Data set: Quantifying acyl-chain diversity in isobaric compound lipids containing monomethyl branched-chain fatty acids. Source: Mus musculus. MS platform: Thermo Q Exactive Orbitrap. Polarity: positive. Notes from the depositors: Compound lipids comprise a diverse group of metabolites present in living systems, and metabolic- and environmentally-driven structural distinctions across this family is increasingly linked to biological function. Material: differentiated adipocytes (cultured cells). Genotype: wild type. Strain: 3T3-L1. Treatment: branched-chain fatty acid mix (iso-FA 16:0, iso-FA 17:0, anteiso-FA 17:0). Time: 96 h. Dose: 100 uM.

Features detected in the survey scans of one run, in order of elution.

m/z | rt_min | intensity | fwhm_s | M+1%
926.8151 | 23.97 | 4.3e5 | 15 | 68
922.7780 | 23.97 | 4.1e5 | 7 | 62
855.6202 | 23.97 | 3.3e5 | 4 | -
787.6222 | 23.98 | 7.5e5 | 6 | 45
1547.3237 | 23.98 | 6.6e5 | 5 | 56
766.7644 | 23.98 | 5.9e5 | 5 | -
494.4281 | 23.98 | 4.7e5 | 6 | -
1521.3072 | 23.98 | 3.8e5 | 3 | -
793.6484 | 23.98 | 3.4e5 | 5 | -
936.8033 | 23.98 | 3.0e5 | 6 | -
549.4872 | 23.99 | 2.2e6 | 5 | 37
766.6188 | 23.99 | 6.2e5 | 4 | 50
745.6312 | 23.99 | 5.0e5 | 9 | -
766.6330 | 23.99 | 3.7e5 | 4 | -
911.7081 | 24.01 | 7.2e5 | 4 | -
811.7544 | 24.01 | 5.1e5 | 15 | -
523.4702 | 24.01 | 3.5e5 | 3 | -
885.6930 | 24.04 | 1.4e6 | 8 | 75
1598.3517 | 24.05 | 2.9e6 | 11 | -
1600.3587 | 24.05 | 1.9e6 | 12 | -
1722.4616 | 24.05 | 1.1e6 | 6 | 93
204.6792 | 24.07 | 1.5e6 | 8 | -
219.2103 | 24.07 | 4.9e5 | 10 | -
775.6820 | 24.08 | 1.8e6 | 9 | 39
204.9301 | 24.08 | 7.6e5 | 8 | -
237.2208 | 24.08 | 7.0e5 | 9 | -
801.6946 | 24.09 | 2.4e6 | 9 | 77
575.5026 | 24.11 | 2.0e6 | 8 | 46
793.6483 | 24.11 | 1.5e6 | 8 | -
1572.3364 | 24.12 | 2.3e6 | 9 | -
1574.3426 | 24.12 | 1.5e6 | 9 | -
787.6216 | 24.12 | 7.9e5 | 8 | -
813.6370 | 24.14 | 3.3e6 | 9 | 45
495.4404 | 24.14 | 2.7e6 | 8 | 36
493.4244 | 24.14 | 2.5e6 | 8 | 41
1546.3194 | 24.14 | 1.3e6 | 8 | 113
311.2573 | 24.14 | 1.0e6 | 11 | -
628.3741 | 24.14 | 5.5e5 | 10 | -
663.4539 | 24.15 | 1.2e6 | 9 | -
448.3496 | 24.15 | 6.1e5 | 4 | -
565.5664 | 24.15 | 5.0e5 | 5 | -
1573.3398 | 24.17 | 2.6e6 | 9 | -
880.7925 | 24.17 | 1.0e6 | 8 | -
1521.3047 | 24.17 | 5.2e5 | 4 | -
914.8156 | 24.18 | 3.2e6 | 11 | 58
810.7532 | 24.18 | 2.1e6 | 9 | 47
873.6927 | 24.18 | 1.6e6 | 8 | 76
523.4724 | 24.18 | 1.4e6 | 6 | 42
770.7056 | 24.18 | 1.3e6 | 8 | -
835.6765 | 24.18 | 9.1e5 | 8 | -
854.7791 | 24.18 | 5.8e5 | 8 | -
574.4908 | 24.18 | 5.5e5 | 11 | -
900.8010 | 24.19 | 2.5e6 | 9 | -
577.5178 | 24.19 | 6.4e5 | 14 | -
866.6708 | 24.19 | 6.2e5 | 8 | -
887.7907 | 24.21 | 9.0e5 | 10 | -
745.6309 | 24.21 | 7.9e5 | 7 | 51
467.4089 | 24.22 | 9.2e5 | 13 | 35
881.7997 | 24.22 | 5.8e5 | 9 | -
928.8311 | 24.24 | 1.9e6 | 8 | 57
901.8049 | 24.24 | 1.4e6 | 11 | -
450.3573 | 24.24 | 1.3e6 | 14 | 48
413.2656 | 24.24 | 8.0e5 | 13 | -
1796.4810 | 24.24 | 6.3e5 | 5 | 85
261.1480 | 24.24 | 4.5e5 | 16 | -
634.4524 | 24.24 | 3.7e5 | 12 | -
492.4040 | 24.25 | 3.5e6 | 14 | -
886.7883 | 24.25 | 1.3e6 | 10 | -
865.6654 | 24.25 | 8.9e5 | 11 | -
551.5023 | 24.25 | 7.2e5 | 10 | -
944.7659 | 24.25 | 5.1e5 | 3 | 75
924.8012 | 24.25 | 4.0e5 | 4 | -
970.7863 | 24.25 | 3.1e5 | 4 | -
436.3413 | 24.26 | 2.8e6 | 14 | -
1586.3521 | 24.26 | 1.1e6 | 7 | 62
952.8297 | 24.26 | 6.3e5 | 11 | 51
1560.3319 | 24.26 | 5.4e5 | 4 | 88
545.4564 | 24.26 | 4.4e5 | 9 | -
908.7697 | 24.28 | 3.1e6 | 8 | -
887.7113 | 24.28 | 1.7e6 | 9 | 52
926.8165 | 24.28 | 5.6e5 | 10 | -
1638.3793 | 24.28 | 5.4e5 | 9 | 101
537.4779 | 24.28 | 4.8e5 | 4 | -
1795.4797 | 24.28 | 4.8e5 | 5 | -
461.3621 | 24.28 | 3.1e5 | 10 | -
861.6925 | 24.29 | 1.6e6 | 9 | 75
911.7767 | 24.29 | 7.0e5 | 6 | -
1612.3676 | 24.31 | 8.0e5 | 7 | 97
780.7669 | 24.31 | 8.0e5 | 4 | -
940.8312 | 24.31 | 5.8e5 | 8 | -
802.6383 | 24.31 | 5.2e5 | 4 | -
946.7788 | 24.31 | 3.7e5 | 7 | -
786.6652 | 24.32 | 3.1e6 | 7 | 35
780.7821 | 24.32 | 1.2e6 | 7 | -
780.6319 | 24.32 | 1.0e6 | 4 | -
899.7819 | 24.32 | 3.6e5 | 4 | -
853.7971 | 24.32 | 3.6e5 | 3 | -
563.5025 | 24.34 | 2.0e6 | 7 | 51
926.7302 | 24.34 | 1.0e6 | 3 | -
759.6464 | 24.34 | 5.7e5 | 7 | -
791.6995 | 24.34 | 4.0e5 | 4 | -
732.5531 | 24.35 | 1.8e6 | 3 | -
760.5814 | 24.35 | 1.1e6 | 5 | -
481.4244 | 24.35 | 6.5e5 | 6 | -
839.7836 | 24.35 | 6.0e5 | 7 | -
537.4870 | 24.35 | 5.2e5 | 3 | -
480.3949 | 24.35 | 5.1e5 | 15 | -
966.8435 | 24.35 | 3.9e5 | 6 | -
863.6870 | 24.36 | 1.1e6 | 3 | 77
880.7130 | 24.38 | 1.5e6 | 7 | 69
208.1831 | 24.38 | 7.2e5 | 8 | -
208.4339 | 24.38 | 4.2e5 | 9 | -
853.6644 | 24.39 | 3.2e6 | 8 | 51
899.7054 | 24.39 | 3.2e6 | 9 | 53
1626.3811 | 24.39 | 3.0e6 | 8 | 111
1652.4005 | 24.39 | 1.5e6 | 6 | 99
815.7090 | 24.39 | 1.4e6 | 9 | -
237.2206 | 24.41 | 5.1e5 | 11 | -
789.6983 | 24.42 | 2.2e6 | 7 | 55
534.4594 | 24.42 | 1.5e6 | 7 | -
1596.4183 | 24.42 | 7.4e5 | 7 | -
201.9301 | 24.42 | 6.3e5 | 9 | -
522.4591 | 24.43 | 2.3e6 | 10 | -
201.6793 | 24.43 | 1.2e6 | 9 | -
780.8038 | 24.43 | 9.1e5 | 8 | -
807.6242 | 24.45 | 1.3e6 | 7 | -
1570.3958 | 24.45 | 5.1e5 | 4 | -
533.4561 | 24.46 | 3.2e6 | 9 | -
1574.3497 | 24.46 | 2.2e6 | 10 | 147
202.1804 | 24.48 | 3.0e5 | 10 | -
780.7820 | 24.49 | 2.4e6 | 8 | -
760.5830 | 24.49 | 6.4e5 | 6 | -
261.1479 | 24.49 | 5.1e5 | 17 | -
824.7695 | 24.50 | 2.7e6 | 6 | 58
801.6390 | 24.50 | 1.2e6 | 10 | 50
759.6464 | 24.50 | 9.8e5 | 6 | 53
868.7941 | 24.50 | 6.2e5 | 4 | 86
587.5035 | 24.50 | 3.4e5 | 5 | -
1548.3343 | 24.52 | 8.9e5 | 7 | 117
946.7834 | 24.52 | 5.5e5 | 8 | -
863.7086 | 24.53 | 3.4e6 | 8 | 65
537.4874 | 24.53 | 1.8e6 | 6 | 46
928.8297 | 24.53 | 1.5e6 | 8 | 77
900.7997 | 24.53 | 1.2e6 | 14 | -
915.8191 | 24.53 | 9.9e5 | 10 | -
493.4075 | 24.53 | 9.1e5 | 16 | -
824.6841 | 24.53 | 7.7e5 | 7 | -
1588.3639 | 24.53 | 7.6e5 | 4 | 104
437.3450 | 24.53 | 7.0e5 | 8 | -
1652.3942 | 24.53 | 5.6e5 | 3 | -
481.4245 | 24.55 | 6.4e5 | 8 | 43
413.2655 | 24.55 | 5.8e5 | 7 | -
913.7253 | 24.56 | 1.5e6 | 11 | 85
1614.3818 | 24.56 | 1.1e6 | 7 | 103
966.8468 | 24.56 | 9.1e5 | 8 | -
942.8451 | 24.56 | 8.3e5 | 11 | -
480.3948 | 24.56 | 5.3e5 | 13 | -
1640.3984 | 24.57 | 6.3e5 | 6 | 107
887.7100 | 24.60 | 1.0e6 | 12 | -
1631.4054 | 24.60 | 8.4e5 | 7 | -
912.7966 | 24.60 | 7.3e5 | 9 | -
967.8542 | 24.60 | 5.3e5 | 7 | -
952.8320 | 24.60 | 5.0e5 | 9 | -
980.8629 | 24.60 | 5.0e5 | 8 | -
930.8391 | 24.60 | 4.9e5 | 5 | -
313.2731 | 24.60 | 4.8e5 | 9 | -
938.8138 | 24.60 | 3.8e5 | 8 | -
940.8294 | 24.62 | 1.1e6 | 8 | 76
821.6366 | 24.62 | 1.0e6 | 5 | -
907.8409 | 24.62 | 8.5e5 | 7 | -
867.8097 | 24.62 | 7.9e5 | 7 | -
805.7121 | 24.62 | 7.8e5 | 11 | -
815.6538 | 24.63 | 1.4e6 | 5 | 54
843.6694 | 24.63 | 8.9e5 | 8 | -
926.8124 | 24.63 | 7.4e5 | 9 | 81
525.4787 | 24.63 | 5.6e5 | 5 | -
901.7238 | 24.65 | 3.0e6 | 9 | 65
1603.3857 | 24.65 | 2.7e6 | 7 | 57
794.7998 | 24.65 | 2.5e6 | 6 | -
794.6612 | 24.65 | 1.8e6 | 5 | -
880.8240 | 24.65 | 1.4e6 | 8 | -
1577.3683 | 24.65 | 8.8e5 | 5 | -
954.8461 | 24.65 | 7.2e5 | 9 | -
927.7415 | 24.65 | 6.2e5 | 8 | -
934.7844 | 24.66 | 2.0e6 | 7 | 58
773.6638 | 24.66 | 9.1e5 | 3 | -
577.5161 | 24.66 | 6.6e5 | 5 | -
853.7991 | 24.67 | 8.3e5 | 6 | -
1680.4313 | 24.69 | 1.6e6 | 3 | 120
839.7887 | 24.69 | 1.5e6 | 7 | -
867.6823 | 24.70 | 2.9e6 | 6 | 73
211.9377 | 24.70 | 7.2e5 | 6 | -
1654.4143 | 24.72 | 2.8e6 | 8 | 95
829.7270 | 24.72 | 2.2e6 | 11 | 64
211.6870 | 24.72 | 1.3e6 | 8 | -
1649.4602 | 24.73 | 1.2e6 | 5 | 105
820.5669 | 24.74 | 1.2e6 | 4 | -
311.2575 | 24.74 | 9.1e5 | 13 | -
803.7104 | 24.76 | 3.3e6 | 7 | 68
205.4339 | 24.76 | 1.3e6 | 10 | -
1623.4388 | 24.77 | 2.6e6 | 7 | 114
842.6684 | 24.77 | 2.4e6 | 8 | -
205.1832 | 24.77 | 2.3e6 | 9 | 17
237.2208 | 24.77 | 9.2e5 | 13 | -
205.3109 | 24.77 | 5.4e5 | 5 | -
1597.4260 | 24.79 | 2.3e6 | 9 | 108
1628.3979 | 24.81 | 3.0e6 | 19 | -
1602.3810 | 24.83 | 3.1e6 | 9 | 113
1572.4088 | 24.83 | 1.0e6 | 4 | -
313.2729 | 24.83 | 8.1e5 | 11 | -
495.4397 | 24.84 | 3.5e6 | 6 | 33
1576.3660 | 24.84 | 1.5e6 | 7 | 102
815.6528 | 24.84 | 1.5e6 | 8 | -
578.5233 | 24.84 | 1.0e6 | 6 | -
407.2555 | 24.84 | 6.9e5 | 36 | -
853.8000 | 24.86 | 2.3e6 | 5 | -
882.8105 | 24.86 | 1.8e6 | 8 | -
773.6642 | 24.86 | 1.4e6 | 5 | -
552.5056 | 24.86 | 1.2e6 | 10 | -
942.8472 | 24.87 | 1.5e6 | 15 | -
956.8628 | 24.87 | 9.4e5 | 12 | -
877.7275 | 24.88 | 2.7e6 | 10 | 66
928.8320 | 24.88 | 1.3e6 | 6 | -
573.4876 | 24.88 | 1.1e6 | 7 | -
913.7958 | 24.88 | 8.4e5 | 12 | -
816.6544 | 24.88 | 7.2e5 | 3 | -
1642.4136 | 24.90 | 1.2e6 | 6 | 110
863.7091 | 24.90 | 1.0e6 | 6 | -
925.7978 | 24.90 | 6.7e5 | 3 | -
902.7268 | 24.90 | 5.0e5 | 6 | -
1616.3959 | 24.91 | 1.3e6 | 6 | 95
1591.3835 | 24.91 | 7.2e5 | 3 | -
1668.4301 | 24.93 | 6.5e5 | 4 | -
1656.4287 | 24.94 | 3.2e6 | 15 | -
844.7370 | 24.94 | 2.8e6 | 6 | -
901.7243 | 24.94 | 1.2e6 | 7 | -
750.5585 | 24.94 | 5.8e5 | 7 | -
437.3448 | 24.95 | 5.6e5 | 9 | -
889.7247 | 24.97 | 1.4e6 | 12 | -
813.7533 | 24.97 | 8.2e5 | 5 | -
1625.4553 | 24.98 | 1.1e6 | 5 | -
327.2883 | 24.98 | 4.9e5 | 5 | -
1630.4134 | 25.00 | 3.1e6 | 17 | 124
829.6675 | 25.00 | 1.7e6 | 5 | -
1600.4431 | 25.00 | 8.1e5 | 5 | -
948.8014 | 25.01 | 1.9e6 | 8 | 91
915.7397 | 25.01 | 8.4e5 | 8 | -
450.3568 | 25.01 | 7.8e5 | 14 | -
539.4937 | 25.01 | 7.6e5 | 6 | -
808.8618 | 25.01 | 7.3e5 | 4 | -
787.6758 | 25.02 | 1.3e6 | 5 | 69
839.7908 | 25.02 | 1.3e6 | 3 | -
927.7399 | 25.02 | 1.0e6 | 7 | -
854.8061 | 25.02 | 7.2e5 | 6 | -
861.8587 | 25.04 | 1.9e6 | 4 | -
881.6979 | 25.04 | 1.4e6 | 7 | 69
843.7451 | 25.04 | 1.2e6 | 7 | -
1683.4496 | 25.05 | 2.4e6 | 5 | 53
861.6853 | 25.05 | 1.6e6 | 5 | -
1682.4438 | 25.05 | 1.4e6 | 8 | -
493.4071 | 25.05 | 8.9e5 | 8 | -
215.1909 | 25.05 | 5.2e5 | 4 | -
857.6857 | 25.07 | 1.0e6 | 14 | -
835.6498 | 25.08 | 1.9e6 | 17 | -
804.7426 | 25.08 | 9.6e5 | 10 | -
867.7669 | 25.08 | 8.4e5 | 5 | -
208.9378 | 25.08 | 7.1e5 | 18 | -
817.7277 | 25.10 | 2.6e6 | 8 | -
208.6870 | 25.10 | 1.5e6 | 16 | -
1651.4724 | 25.10 | 1.0e6 | 8 | 131
551.4924 | 25.12 | 1.9e6 | 3 | -
683.5996 | 25.12 | 7.6e5 | 9 | -
1599.4408 | 25.14 | 2.9e6 | 4 | 94
1625.4583 | 25.14 | 2.0e6 | 4 | 114
791.7106 | 25.14 | 1.8e6 | 8 | -
202.1832 | 25.14 | 1.3e6 | 8 | -
1604.3996 | 25.15 | 2.3e6 | 8 | 154
700.6259 | 25.15 | 1.2e6 | 10 | -
808.8397 | 25.17 | 3.2e6 | 9 | -
830.6715 | 25.17 | 1.5e6 | 8 | -
896.8268 | 25.17 | 7.3e5 | 6 | -
202.4340 | 25.17 | 6.5e5 | 9 | -
1601.4483 | 25.18 | 1.2e6 | 5 | -
1578.3818 | 25.19 | 9.5e5 | 4 | 115
957.8654 | 25.19 | 6.5e5 | 7 | -
867.8195 | 25.21 | 3.2e6 | 8 | -
829.6664 | 25.21 | 2.9e6 | 8 | -
877.7270 | 25.21 | 2.8e6 | 8 | 41
839.7896 | 25.21 | 2.3e6 | 8 | 35
903.7416 | 25.21 | 1.7e6 | 17 | -
942.8478 | 25.21 | 1.7e6 | 7 | -
1618.4126 | 25.21 | 1.6e6 | 11 | -
892.7426 | 25.21 | 7.8e5 | 14 | -
1620.4198 | 25.21 | 6.2e5 | 6 | -
787.6769 | 25.22 | 3.0e6 | 7 | 54
851.7110 | 25.22 | 1.2e6 | 8 | -
768.7066 | 25.22 | 9.9e5 | 7 | -
436.3414 | 25.24 | 1.6e6 | 11 | 37
778.7287 | 25.24 | 1.2e6 | 6 | 54
790.7261 | 25.24 | 8.4e5 | 3 | -
752.7117 | 25.24 | 7.1e5 | 8 | -
507.4766 | 25.24 | 5.8e5 | 8 | -
464.3727 | 25.25 | 2.8e6 | 17 | 40
492.4041 | 25.25 | 2.3e6 | 10 | 39
1619.4158 | 25.25 | 1.3e6 | 7 | -
956.8645 | 25.25 | 7.3e5 | 8 | -
968.8616 | 25.25 | 6.2e5 | 10 | -
1644.4274 | 25.26 | 2.1e6 | 6 | 105
848.6600 | 25.26 | 1.5e6 | 5 | -
950.8162 | 25.26 | 1.4e6 | 8 | 93
915.7397 | 25.26 | 1.3e6 | 6 | -
1670.4435 | 25.26 | 1.1e6 | 3 | 103
850.6911 | 25.26 | 1.0e6 | 4 | -
930.7594 | 25.26 | 7.1e5 | 6 | -
209.0804 | 25.28 | 7.5e5 | 18 | -
535.5066 | 25.28 | 5.8e5 | 6 | -
881.7799 | 25.29 | 8.2e5 | 5 | -
450.3569 | 25.29 | 7.9e5 | 13 | -
1658.4437 | 25.31 | 3.5e6 | 10 | 101
929.7564 | 25.32 | 1.1e6 | 8 | -
591.5338 | 25.32 | 8.1e5 | 8 | -
845.6876 | 25.32 | 6.8e5 | 7 | -
551.4719 | 25.32 | 4.2e5 | 8 | -
843.6836 | 25.33 | 2.7e6 | 8 | -
1628.4782 | 25.33 | 2.4e6 | 5 | 54
904.7424 | 25.33 | 1.3e6 | 10 | -
822.8586 | 25.35 | 3.1e6 | 6 | -
823.8215 | 25.35 | 2.9e6 | 6 | -
824.8405 | 25.35 | 1.4e6 | 7 | -
805.7289 | 25.35 | 1.4e6 | 4 | -
393.2899 | 25.36 | 1.3e6 | 40 | -
822.6267 | 25.36 | 1.3e6 | 7 | -
1607.4158 | 25.36 | 1.0e6 | 4 | -
868.7751 | 25.36 | 9.6e5 | 6 | 81
909.8570 | 25.36 | 8.1e5 | 8 | -
801.6938 | 25.38 | 2.0e6 | 6 | 76
891.7407 | 25.38 | 1.3e6 | 6 | -
589.5181 | 25.39 | 1.4e6 | 6 | 49
895.7148 | 25.39 | 1.3e6 | 4 | -
218.6948 | 25.39 | 5.2e5 | 6 | -
818.7241 | 25.40 | 1.9e6 | 4 | -
1711.4776 | 25.40 | 1.8e6 | 4 | -
869.6985 | 25.42 | 3.3e6 | 9 | 55
579.5251 | 25.42 | 1.8e6 | 7 | -
371.1006 | 25.42 | 4.8e5 | 16 | -
1684.4604 | 25.43 | 2.8e6 | 15 | 144
829.7972 | 25.43 | 2.1e6 | 7 | -
831.7418 | 25.45 | 2.7e6 | 8 | 65
212.4416 | 25.45 | 9.8e5 | 9 | -
880.7753 | 25.46 | 2.8e6 | 8 | 50
1679.5028 | 25.46 | 2.5e6 | 5 | 94
212.1909 | 25.46 | 1.5e6 | 9 | -
1653.4886 | 25.48 | 3.0e6 | 8 | 124
939.8184 | 25.48 | 1.7e6 | 8 | -
313.2728 | 25.49 | 1.1e6 | 16 | -
205.9379 | 25.50 | 9.7e5 | 9 | -
938.8144 | 25.53 | 2.4e6 | 8 | -
205.6871 | 25.53 | 2.2e6 | 9 | 21
805.7273 | 25.53 | 1.6e6 | 7 | -
1601.4578 | 25.55 | 1.8e6 | 6 | 125
792.7428 | 25.55 | 1.8e6 | 8 | 54
891.7407 | 25.55 | 1.5e6 | 4 | -
1641.4885 | 25.55 | 1.4e6 | 8 | 142
1606.4128 | 25.58 | 2.4e6 | 4 | 77
817.6684 | 25.58 | 1.0e6 | 7 | -
1672.4594 | 25.59 | 1.7e6 | 5 | 125
1646.4438 | 25.59 | 1.6e6 | 8 | 123
804.7428 | 25.60 | 2.5e6 | 7 | 45
547.4709 | 25.60 | 1.9e6 | 10 | 45
1668.5062 | 25.60 | 1.1e6 | 6 | -
521.4922 | 25.60 | 1.1e6 | 9 | -
1620.4270 | 25.60 | 8.5e5 | 4 | -
894.7910 | 25.62 | 1.0e6 | 4 | -
521.4557 | 25.62 | 8.4e5 | 11 | -
845.7596 | 25.63 | 1.3e6 | 4 | -
778.7268 | 25.63 | 9.6e5 | 7 | -
215.6949 | 25.63 | 8.0e5 | 16 | -
450.3573 | 25.63 | 6.5e5 | 9 | -
1699.4778 | 25.63 | 5.6e5 | 4 | -
215.9456 | 25.63 | 4.5e5 | 5 | -
883.7139 | 25.65 | 2.2e6 | 6 | -
780.7052 | 25.65 | 1.2e6 | 5 | -
1686.4755 | 25.66 | 2.6e6 | 15 | -
1707.5311 | 25.66 | 7.8e5 | 5 | -
1681.5197 | 25.67 | 1.9e6 | 8 | 95
209.4418 | 25.67 | 6.7e5 | 18 | -
895.7976 | 25.67 | 5.8e5 | 8 | -
1660.4602 | 25.70 | 3.5e6 | 16 | 156
819.7450 | 25.70 | 1.4e6 | 7 | -
837.6424 | 25.70 | 8.6e5 | 11 | -
237.2206 | 25.70 | 3.7e5 | 7 | -
818.7229 | 25.72 | 3.4e6 | 3 | -
857.6986 | 25.72 | 3.1e6 | 7 | 55
837.7055 | 25.72 | 2.7e6 | 16 | -
792.7058 | 25.72 | 2.7e6 | 4 | -
837.6653 | 25.72 | 1.8e6 | 8 | -
209.1910 | 25.72 | 1.3e6 | 10 | -
833.7418 | 25.72 | 9.0e5 | 8 | -
905.7556 | 25.72 | 8.8e5 | 24 | -
882.7903 | 25.73 | 3.5e6 | 6 | 50
